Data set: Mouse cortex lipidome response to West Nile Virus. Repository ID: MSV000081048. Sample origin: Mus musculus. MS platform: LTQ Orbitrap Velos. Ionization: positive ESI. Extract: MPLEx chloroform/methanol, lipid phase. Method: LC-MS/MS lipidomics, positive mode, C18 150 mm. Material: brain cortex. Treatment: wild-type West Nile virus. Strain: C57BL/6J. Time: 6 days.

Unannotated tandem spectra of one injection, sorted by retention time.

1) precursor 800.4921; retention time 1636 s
mass = [507.8825, 597.5660, 615.5249, 659.6661, 676.5741, 699.3936, 713.4131, 741.4447, 768.5071, 782.5734];
int = [90, 89, 78, 241, 91, 140, 113, 225, 101, 1000];

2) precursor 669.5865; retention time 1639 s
mass = [242.1716, 256.1572, 263.2413, 280.2542, 296.2118, 298.3178, 354.3507, 571.5692, 611.4894, 613.4062];
int = [83, 167, 101, 217, 115, 636, 400, 92, 1000, 104];

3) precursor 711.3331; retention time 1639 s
mass = [265.1714, 547.6229, 557.5239, 612.6487, 613.5852, 651.3754, 665.7714, 675.4639, 692.6221, 693.3657];
int = [236, 253, 326, 1000, 817, 227, 344, 308, 510, 238];

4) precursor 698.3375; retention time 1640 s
mass = [329.0961, 330.0992, 409.0633, 410.0638, 541.1553, 542.1589, 597.2176, 598.2214, 653.2789, 654.2835];
int = [60, 50, 44, 29, 145, 393, 213, 1000, 38, 773];

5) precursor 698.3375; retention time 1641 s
mass = [558.4332, 578.6459, 598.2357, 600.6543, 601.6096, 614.0114, 623.6001, 653.0449, 654.3353, 681.6443];
int = [40, 36, 39, 196, 141, 44, 38, 46, 1000, 55];

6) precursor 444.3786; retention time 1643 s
mass = [304.7875, 311.2506, 360.3141, 381.2947, 388.3697, 399.3883, 400.4052, 426.3869, 427.3175, 429.1296];
int = [138, 148, 172, 262, 174, 503, 149, 1000, 344, 157];

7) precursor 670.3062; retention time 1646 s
mass = [280.3180, 299.3148, 341.3609, 469.5101, 573.6669, 584.4593, 607.5878, 612.7029, 652.5825, 653.5563];
int = [200, 330, 225, 187, 619, 258, 250, 1000, 299, 431];

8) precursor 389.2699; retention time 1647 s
mass = [170.0837, 184.2261, 205.9746, 250.2132, 306.1348, 371.4398, 372.2168, 389.2689];
int = [88, 49, 268, 44, 490, 37, 1000, 516];

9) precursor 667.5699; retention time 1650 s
mass = [383.2471, 393.0144, 506.2969, 543.5367, 582.2964, 609.9327, 612.4047, 648.4701, 649.6226, 663.1914];
int = [831, 268, 350, 354, 1000, 410, 280, 554, 440, 327];

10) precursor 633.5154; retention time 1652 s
mass = [95.0853, 109.1009, 165.1116, 194.1144, 206.1144, 220.1300, 318.2395, 320.2551, 336.2500, 633.5159];
int = [63, 44, 64, 854, 1000, 781, 255, 293, 290, 514];

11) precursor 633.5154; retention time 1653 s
mass = [203.0774, 207.1255, 265.2630, 275.2694, 293.3007, 336.2430, 349.3856, 350.3488, 547.9301, 577.6258];
int = [174, 174, 318, 304, 1000, 226, 221, 168, 229, 243];

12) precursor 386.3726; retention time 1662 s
mass = [135.1236, 202.2346, 274.3184, 278.1013, 300.9522, 306.3016, 329.2115, 330.2714, 368.3377, 369.1190];
int = [201, 231, 273, 326, 187, 211, 228, 674, 1000, 200];

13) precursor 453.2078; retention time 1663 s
mass = [172.0688, 278.1732, 312.1053, 325.3069, 374.2511, 407.0023, 408.1060, 421.1950, 435.4010, 436.4091];
int = [42, 144, 39, 377, 40, 89, 1000, 34, 159, 107];

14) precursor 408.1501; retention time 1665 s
mass = [261.3301, 278.2485, 308.2107, 310.2606, 312.2049, 342.3285, 374.2131, 389.3301, 390.3596, 391.3441];
int = [199, 541, 182, 388, 1000, 562, 743, 780, 502, 575];

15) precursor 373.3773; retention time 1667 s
mass = [187.1437, 257.0313, 310.1073, 313.8308, 314.9938, 329.1252, 355.3270, 356.2548, 357.1210, 373.3759];
int = [89, 68, 66, 62, 76, 100, 293, 60, 83, 1000];

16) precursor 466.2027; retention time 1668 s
mass = [109.1019, 128.9536, 143.9897, 170.1181, 185.1158, 218.0776, 294.3145, 312.3250, 392.2890, 448.3180];
int = [34, 81, 26, 32, 39, 28, 1000, 389, 109, 145];

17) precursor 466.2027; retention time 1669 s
mass = [377.3157, 395.3584, 403.3770, 406.2056, 420.7737, 421.4680, 430.3668, 447.4483, 448.3138, 449.3329];
int = [38, 39, 32, 32, 72, 158, 48, 113, 1000, 135];

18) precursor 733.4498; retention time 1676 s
mass = [184.0867, 601.5311, 616.8979, 634.4791, 647.4869, 670.5780, 689.6752, 715.2498, 716.4125, 724.6056];
int = [1000, 650, 490, 455, 446, 571, 417, 545, 655, 676];

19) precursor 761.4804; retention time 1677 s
mass = [135.0800, 149.0955, 151.0750, 163.1477, 165.0904, 184.0728, 185.0764, 191.1425, 207.1374, 452.2154];
int = [92, 35, 333, 32, 25, 606, 73, 1000, 303, 34];

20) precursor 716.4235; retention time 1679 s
mass = [150.9748, 191.1413, 207.0466, 285.1312, 410.1945, 466.0919, 508.3719, 548.0647, 604.2815, 660.3710];
int = [52, 73, 657, 79, 1000, 68, 95, 450, 179, 384];

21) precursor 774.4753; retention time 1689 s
mass = [184.0700, 434.2645, 624.4238, 631.7041, 674.4961, 676.6626, 716.4939, 731.4442, 756.5674, 757.7721];
int = [372, 112, 130, 118, 278, 387, 118, 165, 1000, 150];

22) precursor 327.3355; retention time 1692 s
mass = [175.0128, 251.0309, 253.2199, 265.2836, 271.0930, 281.2796, 291.3010, 299.2211, 309.2274, 310.3869];
int = [215, 1000, 84, 105, 140, 283, 89, 96, 426, 99];

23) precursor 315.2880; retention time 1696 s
mass = [96.9533, 125.0942, 136.1150, 187.1113, 200.9886, 257.8878, 259.9704, 264.7559];
int = [242, 280, 254, 742, 230, 1000, 289, 265];

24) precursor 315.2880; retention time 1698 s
mass = [187.1466, 241.0478, 245.1547, 252.2607, 255.1460, 259.2401, 271.2737, 283.0217, 287.3468, 297.2973];
int = [366, 204, 129, 101, 142, 116, 129, 99, 116, 1000];

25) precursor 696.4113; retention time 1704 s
mass = [496.7651, 529.2675, 555.3972, 573.4029, 602.6461, 611.0758, 651.4700, 653.4373, 677.9350, 678.5856];
int = [135, 132, 460, 225, 112, 177, 1000, 789, 163, 414];

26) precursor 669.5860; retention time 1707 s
mass = [298.2603, 332.3238, 354.3802, 571.6194, 584.0458, 611.0295, 611.9167, 613.3452, 633.4631, 651.1489];
int = [350, 441, 357, 683, 572, 412, 335, 1000, 367, 308];

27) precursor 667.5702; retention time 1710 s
mass = [295.1956, 495.3484, 513.5691, 526.4965, 580.4681, 582.1403, 585.2271, 609.5573, 611.3260, 649.5322];
int = [469, 503, 644, 440, 501, 584, 489, 618, 539, 1000];

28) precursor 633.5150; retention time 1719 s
mass = [95.0853, 194.1146, 206.1146, 224.1247, 318.2393, 320.2550, 323.2298, 336.2498, 597.4946, 633.5163];
int = [44, 485, 1000, 53, 125, 173, 53, 144, 81, 379];

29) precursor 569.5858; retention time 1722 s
mass = [106.8554, 109.8637, 205.9275, 257.0210, 284.2945, 285.2974, 286.3006];
int = [61, 47, 55, 55, 468, 1000, 460];

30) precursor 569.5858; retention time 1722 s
mass = [284.2755, 285.2658, 286.2692];
int = [535, 1000, 507];

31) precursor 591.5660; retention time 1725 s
mass = [294.1978, 307.2689, 308.2920, 422.3772, 465.4650, 506.3394, 555.5886, 556.6063, 573.4453, 574.5757];
int = [68, 98, 83, 55, 126, 147, 84, 110, 1000, 385];

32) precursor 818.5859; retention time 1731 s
mass = [184.0026, 633.6292, 677.5925, 695.4984, 720.4828, 731.5347, 775.5353, 786.4690, 800.5566, 801.6519];
int = [82, 94, 217, 65, 68, 113, 63, 74, 1000, 69];

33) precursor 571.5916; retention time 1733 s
mass = [251.1347, 352.0308, 375.4279, 428.7470, 475.6918, 499.4857, 513.0374, 553.4415, 554.4355, 555.6448];
int = [276, 418, 272, 409, 262, 337, 304, 544, 1000, 363];

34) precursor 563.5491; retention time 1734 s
mass = [106.8591, 128.9535, 164.9197, 210.1843, 227.2125, 238.1443, 284.2926, 313.2814, 334.2376, 335.2359];
int = [231, 439, 305, 1000, 407, 221, 348, 222, 319, 285];

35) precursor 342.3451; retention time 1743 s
mass = [95.0853, 97.1012, 106.8552, 109.1009, 128.9529, 201.8282, 286.2823, 291.2701, 324.3268, 325.3107];
int = [1000, 747, 492, 912, 922, 425, 935, 402, 852, 769];

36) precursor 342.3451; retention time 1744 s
mass = [110.9811, 207.1750, 250.2853, 284.1102, 324.3636];
int = [95, 1000, 594, 218, 463];

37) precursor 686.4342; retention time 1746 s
mass = [403.2300, 511.2051, 524.2517, 545.3659, 623.7241, 626.7306, 629.2935, 630.3333, 650.4301, 668.6099];
int = [637, 147, 314, 650, 1000, 185, 150, 156, 166, 217];

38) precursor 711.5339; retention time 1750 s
mass = [613.5343, 626.1277, 633.2300, 653.3754, 675.4305, 679.6404, 692.6301, 693.3580, 699.5018, 711.5333];
int = [90, 192, 82, 125, 100, 103, 96, 174, 81, 1000];

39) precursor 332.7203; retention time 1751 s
mass = [128.9533, 158.1550, 191.9179, 240.8390, 248.1996, 290.2468, 304.6976, 314.2823];
int = [441, 162, 151, 160, 171, 1000, 152, 652];

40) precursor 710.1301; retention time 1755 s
mass = [282.1597, 577.5607, 589.7280, 611.5219, 664.4376, 666.2832, 677.5186, 691.3987, 692.4629, 700.6115];
int = [308, 483, 315, 1000, 540, 479, 303, 646, 665, 293];

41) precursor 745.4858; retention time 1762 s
mass = [191.0413, 410.1927, 531.4106, 532.2767, 554.2992, 555.2545, 588.2106, 644.3422, 647.5530, 700.4559];
int = [446, 175, 63, 239, 338, 262, 213, 711, 74, 1000];

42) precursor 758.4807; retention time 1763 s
mass = [133.0852, 149.0444, 184.0726, 227.1995, 255.2312, 281.0510, 299.0597, 355.0704, 359.0274, 415.0325];
int = [115, 210, 1000, 488, 458, 194, 282, 143, 126, 146];

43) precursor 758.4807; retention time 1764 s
mass = [227.1111, 255.1795, 280.9660, 429.0752, 503.1480, 698.5242, 740.5750, 741.4639, 750.0911, 758.4893];
int = [515, 460, 555, 452, 791, 408, 1000, 611, 730, 641];

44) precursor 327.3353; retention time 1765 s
mass = [98.9840, 106.8608, 133.0857, 143.1153, 174.9914, 215.0671, 250.9989, 251.0501, 258.8414, 266.9848];
int = [1000, 62, 74, 54, 256, 97, 101, 65, 55, 84];

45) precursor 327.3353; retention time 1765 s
mass = [174.9714, 250.9852, 253.1551, 255.1419, 267.0913, 271.2005, 281.1965, 282.1553, 309.2690, 310.3047];
int = [74, 1000, 98, 50, 55, 59, 76, 65, 264, 71];

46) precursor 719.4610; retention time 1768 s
mass = [533.2746, 534.3596, 590.4518, 621.6613, 645.5104, 646.3959, 702.3954];
int = [28, 27, 26, 41, 64, 163, 1000];

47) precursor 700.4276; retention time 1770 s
mass = [112.1056, 184.0728, 191.1430, 219.1719, 264.0947, 482.2612, 483.2622, 524.3098, 525.2132, 700.4261];
int = [23, 120, 28, 29, 156, 329, 32, 23, 24, 1000];

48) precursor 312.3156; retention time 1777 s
mass = [213.1804, 228.2449, 275.2699, 276.2814, 277.2679, 294.2543, 295.2736];
int = [21, 20, 38, 56, 450, 104, 1000];

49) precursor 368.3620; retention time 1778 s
mass = [106.1217, 256.1977, 322.3163, 323.2939, 326.2528, 327.1125, 333.4044, 336.3712, 350.3198, 351.1674];
int = [73, 60, 62, 229, 91, 164, 91, 307, 1000, 300];

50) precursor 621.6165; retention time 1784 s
mass = [310.3030, 311.3200, 312.3014, 536.3689, 537.2671, 565.4871, 577.4374, 578.2898, 603.5931, 604.5931];
int = [473, 1000, 586, 38, 47, 51, 58, 45, 130, 54];

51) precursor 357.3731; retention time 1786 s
mass = [132.9619, 171.1919, 245.1756, 255.1977, 268.9592, 297.2435, 298.8795, 312.3182, 339.2885, 340.0815];
int = [101, 117, 254, 1000, 122, 140, 82, 117, 419, 95];

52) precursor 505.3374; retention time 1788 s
mass = [222.1398, 371.2855, 407.2157, 420.0391, 423.1121, 460.3452, 487.4811, 488.3309, 496.4673, 505.3434];
int = [67, 109, 72, 148, 79, 86, 220, 143, 63, 1000];

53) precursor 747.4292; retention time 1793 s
mass = [120.9651, 124.9371, 128.9528, 142.9474, 184.0725, 463.2184, 464.2202, 465.2332, 627.5273, 649.5128];
int = [152, 296, 201, 357, 934, 1000, 324, 487, 152, 607];

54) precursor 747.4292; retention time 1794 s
mass = [463.3011, 603.5820, 604.6519, 649.5909, 662.2402, 687.0386, 703.5836, 728.5327, 729.5875, 731.1736];
int = [118, 185, 67, 1000, 102, 56, 51, 68, 255, 71];

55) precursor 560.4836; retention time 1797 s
mass = [128.9528, 227.2001, 255.2297, 295.2743, 296.2760, 332.2187, 353.3037, 371.3125, 425.3594, 504.2152];
int = [552, 232, 192, 744, 262, 167, 170, 336, 548, 1000];

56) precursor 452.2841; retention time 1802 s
mass = [306.3737, 389.2712, 392.4241, 406.4630, 407.3594, 410.2054, 416.2589, 420.3499, 434.4224, 435.2507];
int = [216, 214, 484, 199, 1000, 416, 190, 351, 911, 961];

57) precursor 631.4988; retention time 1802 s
mass = [194.1142, 206.1143, 220.1298, 222.1090, 236.1248, 318.2388, 334.2340, 335.2292, 336.2502, 631.4988];
int = [297, 657, 257, 133, 909, 259, 571, 66, 95, 1000];

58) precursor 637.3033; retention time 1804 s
mass = [147.1164, 239.0458, 337.0225, 393.0846, 469.1150, 525.1785, 581.2403, 637.3012];
int = [26, 22, 112, 215, 70, 495, 1000, 117];

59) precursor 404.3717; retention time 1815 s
mass = [104.9921, 128.9533, 137.0180, 138.0217, 140.1062, 329.2418, 330.2451, 386.3405, 387.2667, 404.3733];
int = [43, 75, 353, 55, 40, 161, 1000, 130, 62, 498];

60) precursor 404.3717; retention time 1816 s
mass = [136.9869, 318.9849, 320.1944, 321.1858, 329.1989, 330.2503, 341.1612, 386.2417, 387.3316, 394.7907];
int = [157, 29, 26, 36, 206, 1000, 68, 152, 202, 31];

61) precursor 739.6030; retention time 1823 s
mass = [598.5769, 605.4415, 641.6110, 654.2422, 665.4635, 666.8304, 679.4032, 681.6219, 721.5228, 739.5923];
int = [177, 156, 550, 341, 147, 117, 151, 212, 289, 1000];

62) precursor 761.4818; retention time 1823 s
mass = [124.9991, 184.0729, 185.0766, 219.1738];
int = [31, 1000, 146, 140];

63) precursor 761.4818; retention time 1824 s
mass = [183.9905, 203.1337, 219.0646, 403.2063, 576.2812, 632.2823, 687.5746, 688.3853, 743.7482, 744.5111];
int = [169, 51, 1000, 46, 54, 100, 64, 132, 156, 213];

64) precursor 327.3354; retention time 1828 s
mass = [175.0656, 183.1124, 227.0529, 250.9695, 269.1143, 275.1968, 281.2469, 285.2720, 309.3399, 310.3143];
int = [106, 44, 38, 1000, 64, 59, 38, 51, 274, 73];

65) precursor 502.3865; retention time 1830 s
mass = [382.3279, 383.3264, 401.2319, 439.3095, 446.2471, 457.3870, 471.3098, 484.3254, 485.3416, 502.3880];
int = [160, 135, 155, 164, 97, 483, 119, 314, 1000, 422];

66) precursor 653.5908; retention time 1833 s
mass = [280.2352, 298.3055, 316.2606, 397.2684, 567.9524, 593.4375, 597.2716, 617.7441, 635.5663, 636.5338];
int = [494, 401, 829, 176, 316, 269, 1000, 328, 408, 316];

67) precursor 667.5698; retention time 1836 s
mass = [296.2135, 354.3727, 370.3054, 398.2050, 569.6564, 582.4064, 609.5811, 631.4575, 649.3850, 650.6997];
int = [254, 345, 500, 230, 196, 234, 1000, 146, 684, 159];

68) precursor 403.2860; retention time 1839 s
mass = [136.9328, 170.0512, 198.1791, 206.0235, 264.2776, 320.2157, 329.2531, 384.4332, 386.2652];
int = [22, 107, 38, 239, 38, 497, 103, 33, 1000];

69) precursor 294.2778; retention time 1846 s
mass = [107.1147, 156.1281, 170.0819, 182.2185, 196.1968, 231.1479, 259.1865, 265.3069, 276.2162, 277.2494];
int = [28, 33, 92, 40, 60, 35, 280, 38, 710, 1000];

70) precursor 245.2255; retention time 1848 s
mass = [133.0768, 147.1303, 149.1367, 161.0952, 163.2144, 189.1745, 203.1850, 217.2533, 227.0423, 245.2254];
int = [304, 764, 846, 1000, 647, 956, 320, 265, 652, 326];

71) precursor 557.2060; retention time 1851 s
mass = [183.1265, 339.9977, 493.5132, 494.4624, 511.5745, 521.6019, 522.5417, 538.4603, 539.5922, 540.2381];
int = [105, 112, 100, 47, 33, 39, 44, 64, 260, 1000];

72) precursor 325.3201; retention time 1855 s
mass = [125.0575, 265.1024, 271.2731, 279.2168, 280.2171, 283.2409, 289.2659, 290.2101, 307.2398, 308.2722];
int = [104, 190, 862, 172, 113, 141, 236, 135, 1000, 340];

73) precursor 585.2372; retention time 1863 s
mass = [172.1200, 311.9038, 521.5915, 522.5670, 539.4178, 540.4990, 566.5220, 567.5394, 568.4735, 576.6218];
int = [146, 111, 1000, 678, 461, 238, 113, 328, 168, 301];

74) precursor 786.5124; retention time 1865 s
mass = [102.1105, 120.9653, 124.9999, 184.0729, 236.1247, 332.2534, 457.3747, 581.5251, 598.1455, 730.3819];
int = [53, 55, 100, 1000, 358, 103, 77, 50, 50, 150];

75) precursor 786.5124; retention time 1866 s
mass = [184.0642, 433.4004, 473.4850, 645.4850, 663.5068, 730.5142, 743.5164, 768.4484, 769.5642, 786.5089];
int = [102, 108, 163, 213, 117, 161, 245, 112, 90, 1000];

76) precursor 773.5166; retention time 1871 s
mass = [224.9942, 549.3914, 632.4836, 650.5874, 675.5269, 712.6981, 729.4957, 730.4531, 755.6299, 756.6440];
int = [82, 61, 212, 105, 53, 88, 67, 695, 122, 1000];

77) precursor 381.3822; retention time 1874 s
mass = [233.0629, 241.1707, 267.1062, 273.2751, 291.2501, 309.2888, 323.2766, 337.1022, 345.3409, 363.3120];
int = [44, 40, 40, 54, 134, 906, 73, 99, 103, 1000];

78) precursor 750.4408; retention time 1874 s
mass = [152.0061, 184.0728, 185.0932, 219.1733, 241.1556, 314.1102, 370.1722, 532.2763, 588.3358, 750.4426];
int = [47, 80, 21, 63, 27, 227, 85, 206, 13, 1000];

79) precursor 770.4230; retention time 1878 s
mass = [206.0672, 223.0189, 341.3403, 548.3452, 629.4322, 647.4226, 727.3820, 728.1890, 753.3840];
int = [39, 103, 23, 203, 156, 110, 1000, 29, 63];

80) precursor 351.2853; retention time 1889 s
mass = [137.1765, 205.0998, 213.1620, 251.2978, 263.0002, 279.2533, 315.3449, 316.3247, 333.3180, 334.3596];
int = [151, 212, 98, 144, 119, 96, 362, 135, 1000, 375];

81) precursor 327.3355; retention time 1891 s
mass = [175.0595, 211.1774, 250.9360, 253.1760, 255.2211, 257.2096, 267.1444, 281.1643, 285.2711, 309.2599];
int = [81, 61, 1000, 61, 56, 79, 53, 142, 53, 239];

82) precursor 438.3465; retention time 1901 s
mass = [324.8960, 392.2558, 393.2042, 420.2743, 421.3538];
int = [27, 194, 1000, 138, 42];

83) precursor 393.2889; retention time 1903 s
mass = [148.9804, 149.9691, 150.9748, 167.0287, 167.8986, 263.1103, 278.8975, 280.1364, 281.1012, 375.2917];
int = [355, 455, 404, 180, 244, 177, 316, 501, 849, 1000];

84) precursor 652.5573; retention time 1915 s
mass = [232.1875, 367.2145, 368.2682, 470.2891, 554.4717, 592.5080, 614.6507, 634.4641, 635.6002, 652.5513];
int = [81, 64, 54, 56, 55, 63, 106, 71, 97, 1000];

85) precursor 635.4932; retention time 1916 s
mass = [329.2554, 330.1931, 563.5831, 618.4707];
int = [1000, 30, 23, 21];

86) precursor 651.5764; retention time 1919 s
mass = [154.0918, 199.0257, 207.1550, 341.3199, 342.4009, 367.3498, 591.8016, 593.5601, 623.5901, 633.5856];
int = [176, 214, 265, 1000, 202, 308, 452, 205, 173, 512];

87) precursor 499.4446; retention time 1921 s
mass = [289.1160, 325.2576, 326.3471, 366.1469, 414.4397, 428.3542, 429.0267, 463.1708, 481.5341, 482.3522];
int = [1000, 31, 41, 66, 29, 32, 27, 49, 120, 26];

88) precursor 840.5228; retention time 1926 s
mass = [95.0855, 105.0698, 117.0696, 120.9657, 124.9992, 184.0727, 207.9973, 294.3143, 341.3037, 657.5065];
int = [57, 48, 49, 107, 51, 1000, 247, 104, 125, 132];

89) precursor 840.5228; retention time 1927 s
mass = [655.5952, 663.5358, 681.5765, 699.5078, 740.5671, 742.6333, 753.6141, 781.5175, 804.5763, 822.5267];
int = [198, 72, 72, 265, 289, 75, 72, 311, 224, 1000];

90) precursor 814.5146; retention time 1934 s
mass = [341.2939, 655.5311, 673.5210, 716.6033, 727.4229, 735.4631, 753.5930, 755.4851, 771.5309, 796.5020];
int = [134, 482, 1000, 106, 326, 138, 108, 262, 337, 887];

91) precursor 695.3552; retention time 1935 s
mass = [184.0711, 329.2417, 330.2449, 331.2490, 437.1978, 438.2094, 469.2677, 597.4919];
int = [20, 1000, 289, 28, 32, 23, 21, 24];

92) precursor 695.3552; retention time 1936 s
mass = [329.3172, 330.3382, 331.3486, 349.2613, 426.1851, 437.0665, 635.6216, 636.6484, 639.4956, 677.7222];
int = [1000, 513, 189, 229, 230, 170, 590, 831, 784, 521];

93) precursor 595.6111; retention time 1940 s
mass = [159.0277, 174.9630, 215.0367, 231.0774, 253.1252, 298.2417, 309.0574, 523.4929, 539.2289, 577.4258];
int = [39, 34, 71, 75, 85, 1000, 70, 30, 419, 106];

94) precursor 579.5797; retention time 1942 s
mass = [265.1706, 267.2797, 282.2353, 298.2975, 441.4398, 519.3444, 521.5099, 544.4264, 561.5444, 562.6180];
int = [54, 36, 1000, 687, 30, 36, 63, 39, 192, 143];

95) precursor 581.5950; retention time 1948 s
mass = [95.0854, 147.1162, 239.0451, 337.0223, 371.0455, 372.0471, 393.0846, 469.1150, 525.1782, 526.1825];
int = [48, 32, 35, 149, 1000, 47, 190, 99, 318, 35];

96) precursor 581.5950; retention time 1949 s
mass = [284.3335, 298.2643, 370.9914, 372.0413, 509.5286, 523.4609, 525.1702, 526.2357, 536.4390, 563.4692];
int = [133, 112, 1000, 42, 24, 44, 337, 90, 31, 96];

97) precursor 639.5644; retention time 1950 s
mass = [128.9529, 227.1999, 255.2321, 297.1237, 353.1869, 471.1241, 526.1776, 527.1881, 582.2420, 583.2491];
int = [97, 194, 111, 90, 97, 90, 139, 511, 132, 1000];

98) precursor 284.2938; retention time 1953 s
mass = [199.2251, 213.1567, 227.2089, 247.2206, 248.2086, 249.2073, 265.2741, 266.2327, 267.2437, 284.2909];
int = [31, 29, 38, 28, 555, 130, 30, 1000, 222, 547];

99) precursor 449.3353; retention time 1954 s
mass = [156.0662, 295.3304, 317.2656, 329.1915, 363.8474, 386.0047, 389.4079, 404.3502, 431.4261, 432.3029];
int = [67, 65, 88, 84, 77, 91, 67, 143, 1000, 266];

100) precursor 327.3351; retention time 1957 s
mass = [98.9840, 153.0692, 164.9204, 233.0352, 256.2623, 257.2662];
int = [1000, 216, 459, 267, 516, 588];

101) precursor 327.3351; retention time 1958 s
mass = [174.9777, 250.9499, 267.1189, 281.2493, 285.2752, 309.2561];
int = [153, 1000, 83, 211, 56, 166];

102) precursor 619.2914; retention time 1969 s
mass = [336.2982, 361.2722, 417.2122, 473.3552, 499.3292, 507.1716, 533.3574, 563.2642, 589.2708, 590.6481];
int = [21, 69, 147, 79, 20, 131, 64, 879, 1000, 22];

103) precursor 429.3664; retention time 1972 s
mass = [98.9840, 149.0442, 206.0726, 208.9523, 318.9211, 341.0170, 346.2284, 359.0274, 412.2749];
int = [1000, 38, 48, 453, 82, 84, 56, 132, 68];

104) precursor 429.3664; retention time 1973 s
mass = [206.0591, 208.8811, 318.8631, 320.0002, 341.0133, 411.2475, 412.2853];
int = [27, 148, 1000, 35, 134, 30, 115];

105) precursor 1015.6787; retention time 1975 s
mass = [800.4620, 839.6921, 900.6340, 923.4880, 924.5695, 929.9497, 930.7371, 957.5693, 958.5885, 959.7626];
int = [1000, 196, 133, 261, 200, 185, 226, 184, 614, 289];

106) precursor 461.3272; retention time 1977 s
mass = [206.0578, 208.0577, 266.2268, 322.3038, 360.2422, 378.2759, 408.3658, 443.3827, 444.3250, 445.3116];
int = [54, 95, 26, 377, 86, 284, 25, 728, 1000, 52];

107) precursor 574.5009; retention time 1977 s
mass = [102.0703, 128.9526, 295.2372, 349.3099, 367.3203, 385.3313, 421.3674, 439.3760, 511.4358, 513.8602];
int = [132, 562, 138, 190, 206, 514, 209, 1000, 225, 145];

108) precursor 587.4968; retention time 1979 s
mass = [376.2258, 393.3687, 502.0216, 524.4975, 527.0615, 529.3388, 542.4156, 543.5809, 569.6120, 570.4807];
int = [315, 931, 612, 826, 347, 477, 696, 410, 701, 1000];

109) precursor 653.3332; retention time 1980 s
mass = [117.0096, 189.0304, 245.0927, 353.1869, 354.1894, 384.2003, 391.1054, 392.1090, 447.1680, 448.1716];
int = [837, 303, 511, 513, 623, 320, 516, 446, 755, 1000];

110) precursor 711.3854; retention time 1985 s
mass = [557.3707, 590.9386, 591.6329, 612.7390, 613.7181, 651.7268, 652.6991, 653.5089, 693.1022, 694.3026];
int = [213, 286, 372, 522, 1000, 225, 529, 833, 460, 266];

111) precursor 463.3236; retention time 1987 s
mass = [209.9921, 322.2835, 323.3015, 362.2567, 380.2535, 444.3922, 445.3307, 446.3096, 447.3468, 463.3191];
int = [74, 291, 63, 78, 242, 194, 877, 1000, 59, 472];

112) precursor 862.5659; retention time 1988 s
mass = [592.2601, 593.2887, 648.3800, 649.3393, 677.6927, 721.5060, 775.6707, 803.6519, 819.5511, 844.4796];
int = [433, 1000, 121, 168, 144, 144, 964, 120, 417, 157];

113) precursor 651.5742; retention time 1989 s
mass = [354.3920, 580.4686, 595.5285, 596.5920, 597.5652, 598.6453, 613.5443, 615.4966, 633.5571, 634.5718];
int = [522, 269, 633, 351, 646, 422, 910, 1000, 870, 929];

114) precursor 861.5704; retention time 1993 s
mass = [107.0489, 163.1112, 184.0724, 207.9977, 213.0906, 219.1734, 283.2605, 486.2232, 498.2229, 592.2628];
int = [476, 886, 130, 138, 98, 1000, 56, 170, 143, 219];

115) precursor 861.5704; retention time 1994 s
mass = [219.1363, 498.3306, 592.2381, 643.5024, 648.2108, 676.7493, 774.6984, 802.7053, 818.5028, 843.6512];
int = [57, 110, 1000, 36, 199, 51, 58, 47, 35, 93];

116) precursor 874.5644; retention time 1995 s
mass = [689.6489, 756.7456, 787.5061, 789.3247, 815.4749, 816.5039, 831.7324, 838.5911, 852.2639, 856.5825];
int = [868, 152, 196, 149, 495, 238, 205, 218, 193, 1000];

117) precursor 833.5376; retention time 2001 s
mass = [486.1810, 567.3278, 592.3453, 647.6045, 648.3649, 692.6525, 704.4529, 746.5574, 774.6155, 815.6204];
int = [119, 120, 920, 148, 1000, 150, 291, 547, 115, 538];

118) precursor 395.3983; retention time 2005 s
mass = [151.0392, 166.9556, 189.0453, 191.2419, 323.3920, 335.3513, 337.2152, 359.2327, 365.4110, 377.3724];
int = [84, 82, 98, 119, 116, 103, 128, 140, 74, 1000];
